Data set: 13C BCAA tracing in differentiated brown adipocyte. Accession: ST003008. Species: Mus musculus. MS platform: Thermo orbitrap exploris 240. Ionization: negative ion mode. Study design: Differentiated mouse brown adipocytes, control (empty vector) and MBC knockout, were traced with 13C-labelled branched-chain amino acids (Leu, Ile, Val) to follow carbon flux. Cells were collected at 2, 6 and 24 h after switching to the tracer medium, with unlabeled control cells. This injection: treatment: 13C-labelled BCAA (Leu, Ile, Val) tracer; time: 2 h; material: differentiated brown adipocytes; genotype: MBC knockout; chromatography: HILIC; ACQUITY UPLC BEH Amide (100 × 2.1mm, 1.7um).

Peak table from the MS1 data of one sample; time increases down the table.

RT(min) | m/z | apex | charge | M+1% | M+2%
1.21 | 274.9489 | 2.2e5 | - | - | -
1.21 | 306.1561 | 2.1e5 | - | - | -
1.21 | 323.0098 | 1.8e5 | - | - | -
1.21 | 141.9146 | 1.6e5 | - | - | -
1.21 | 175.0612 | 1.5e5 | - | - | -
1.21 | 241.0731 | 1.4e5 | - | - | -
1.21 | 308.8314 | 1.3e5 | - | - | -
1.21 | 315.0277 | 1.2e5 | - | - | -
1.21 | 366.0231 | 1.2e5 | - | - | -
1.21 | 188.9770 | 1.1e5 | - | - | -
1.21 | 201.0585 | 1.1e5 | - | - | -
1.21 | 335.8499 | 1.0e5 | - | - | -
1.21 | 352.7796 | 9.7e4 | - | - | -
1.21 | 483.1349 | 9.5e4 | - | - | -
1.21 | 306.8335 | 9.5e4 | - | - | -
1.21 | 325.1144 | 8.1e4 | - | - | -
1.22 | 135.0726 | 6.5e5 | - | - | -
1.22 | 140.9864 | 3.0e5 | - | - | -
1.22 | 423.0619 | 2.2e5 | - | - | -
1.22 | 293.1245 | 2.2e5 | - | - | -
1.22 | 250.1167 | 1.9e5 | - | - | -
1.22 | 405.0193 | 1.7e5 | - | - | -
1.22 | 425.0589 | 1.7e5 | - | - | -
1.22 | 333.8522 | 8.7e4 | - | - | -
1.24 | 203.0866 | 5.0e5 | - | - | -
1.24 | 120.0540 | 4.0e5 | - | - | -
1.24 | 202.0644 | 2.3e5 | - | - | -
1.24 | 269.0799 | 2.1e5 | - | - | -
1.24 | 263.1290 | 1.5e5 | - | - | -
1.24 | 424.0747 | 1.1e5 | - | - | -
1.24 | 485.1318 | 8.1e4 | - | - | -
1.25 | 135.0812 | 2.5e5 | - | - | -
1.25 | 179.0382 | 2.4e5 | - | - | -
1.25 | 113.9914 | 1.3e5 | - | - | -
1.25 | 274.0756 | 1.2e5 | - | - | -
1.25 | 290.9691 | 9.9e4 | - | - | -
1.25 | 369.1860 | 7.9e4 | - | - | -
1.25 | 202.1150 | 6.1e4 | - | - | -
1.27 | 135.0802 | 5.1e5 | - | - | -
1.27 | 229.1446 | 2.5e5 | - | - | -
1.27 | 124.9716 | 2.5e5 | - | - | -
1.27 | 135.0843 | 2.2e5 | - | - | -
1.27 | 295.9914 | 9.8e4 | - | - | -
1.27 | 416.0219 | 9.2e4 | - | - | -
1.27 | 202.0392 | 8.8e4 | - | - | -
1.27 | 342.9932 | 6.9e4 | - | - | -
1.27 | 219.0874 | 6.9e4 | - | - | -
1.27 | 404.8943 | 6.6e4 | - | - | -
1.27 | 339.1995 | 6.2e4 | - | - | -
1.28 | 293.1761 | 5.7e5 | 1 | 21 | -
1.28 | 356.1712 | 2.9e5 | - | - | -
1.28 | 236.0275 | 1.9e5 | - | - | -
1.28 | 293.9945 | 1.3e5 | - | - | -
1.28 | 157.0507 | 1.3e5 | - | - | -
1.28 | 560.9549 | 1.1e5 | - | - | -
1.28 | 299.0820 | 9.2e4 | - | - | -
1.28 | 340.9962 | 9.0e4 | - | - | -
1.28 | 329.1527 | 8.9e4 | - | - | -
1.28 | 240.1185 | 7.5e4 | - | - | -
1.28 | 325.0351 | 7.0e4 | - | - | -
1.28 | 351.2205 | 6.2e4 | - | - | -
1.30 | 193.0343 | 3.7e5 | - | - | -
1.30 | 295.1149 | 3.5e5 | - | - | -
1.30 | 321.0053 | 2.4e5 | - | - | -
1.30 | 252.1010 | 1.9e5 | - | - | -
1.30 | 164.0565 | 1.9e5 | - | - | -
1.30 | 113.9914 | 1.5e5 | - | - | -
1.30 | 348.0196 | 1.3e5 | - | - | -
1.30 | 202.0571 | 1.0e5 | - | - | -
1.30 | 201.0333 | 9.0e4 | - | - | -
1.30 | 350.0166 | 8.1e4 | - | - | -
1.30 | 294.0961 | 7.8e4 | - | - | -
1.30 | 173.0042 | 6.8e4 | - | - | -
1.31 | 278.1220 | 3.6e5 | - | - | -
1.31 | 292.1408 | 2.3e5 | - | - | -
1.31 | 164.0023 | 1.8e5 | - | - | -
1.31 | 323.0024 | 1.5e5 | - | - | -
1.31 | 195.0318 | 1.4e5 | - | - | -
1.31 | 273.1109 | 1.2e5 | - | - | -
1.31 | 89.0429 | 1.1e5 | - | - | -
1.31 | 130.9573 | 1.0e5 | - | - | -
1.31 | 454.1929 | 8.5e4 | - | - | -
1.31 | 202.1174 | 6.2e4 | - | - | -
1.33 | 163.0400 | 3.6e5 | - | - | -
1.33 | 268.0958 | 1.6e5 | - | - | -
1.33 | 309.1151 | 1.5e5 | - | - | -
1.33 | 368.2019 | 1.2e5 | - | - | -
1.33 | 279.1087 | 1.1e5 | - | - | -
1.33 | 254.0979 | 8.8e4 | - | - | -
1.33 | 287.1211 | 8.7e4 | - | - | -
1.33 | 91.0401 | 8.0e4 | - | - | -
1.33 | 409.0460 | 7.7e4 | - | - | -
1.33 | 134.0920 | 7.3e4 | - | - | -
1.33 | 216.0754 | 6.4e4 | - | - | -
1.34 | 220.0535 | 8.5e5 | - | - | -
1.34 | 293.1411 | 6.4e5 | - | - | -
1.34 | 172.9579 | 2.5e5 | - | - | -
1.34 | 101.0357 | 2.4e5 | - | - | -
1.34 | 233.0530 | 1.9e5 | - | - | -
1.34 | 282.0832 | 1.4e5 | - | - | -
